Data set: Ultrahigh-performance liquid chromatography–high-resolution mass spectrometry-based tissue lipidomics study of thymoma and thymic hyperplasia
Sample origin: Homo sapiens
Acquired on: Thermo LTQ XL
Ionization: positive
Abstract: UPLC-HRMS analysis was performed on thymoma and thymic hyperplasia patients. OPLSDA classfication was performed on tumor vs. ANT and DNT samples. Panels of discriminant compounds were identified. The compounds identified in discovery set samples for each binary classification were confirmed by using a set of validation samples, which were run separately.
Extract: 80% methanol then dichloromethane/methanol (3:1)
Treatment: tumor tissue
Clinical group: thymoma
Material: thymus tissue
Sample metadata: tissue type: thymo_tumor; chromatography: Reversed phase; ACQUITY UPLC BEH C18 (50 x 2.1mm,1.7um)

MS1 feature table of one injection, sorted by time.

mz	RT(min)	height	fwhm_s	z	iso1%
189.160	0.55	1.5e4	3	-	-
280.167	0.56	4.3e4	5	-	-
252.137	0.56	3.4e4	4	-	-
350.209	0.56	3.2e4	14	-	-
502.242	0.56	2.9e4	6	-	-
285.895	0.56	2.6e4	5	-	-
165.975	0.56	2.6e4	4	-	-
284.099	0.56	2.3e4	10	-	-
102.055	0.56	1.6e4	14	-	-
198.306	0.56	1.6e4	9	-	-
296.256	0.58	1.3e5	6	-	-
842.340	0.58	3.3e4	9	-	-
200.165	0.58	2.8e4	11	-	-
504.259	0.58	2.4e4	3	-	-
106.285	0.58	2.3e4	5	-	-
312.230	0.59	1.3e5	5	-	-
223.973	0.59	9.3e4	9	-	-
288.248	0.59	7.9e4	12	-	-
166.951	0.59	6.9e4	8	-	-
200.094	0.59	6.8e4	9	-	-
453.188	0.59	6.1e4	6	-	-
682.428	0.59	5.7e4	5	-	-
546.310	0.59	2.8e4	5	-	-
352.224	0.59	2.7e4	9	-	-
306.264	0.59	2.6e4	10	-	-
551.273	0.59	2.2e4	7	-	-
372.250	0.59	2.2e4	5	-	-
261.929	0.59	2.0e4	9	-	-
260.258	0.59	1.9e4	10	-	-
425.148	0.61	9.4e4	7	-	-
130.050	0.61	7.2e4	14	-	-
742.441	0.61	6.9e4	6	-	-
818.409	0.61	6.1e4	6	-	-
205.097	0.61	5.9e4	12	-	-
546.303	0.61	5.5e4	5	-	-
432.259	0.61	3.5e4	6	-	-
148.063	0.61	3.4e4	7	-	-
186.149	0.61	3.2e4	17	-	-
710.470	0.61	3.1e4	9	-	-
228.196	0.61	2.5e4	9	-	-
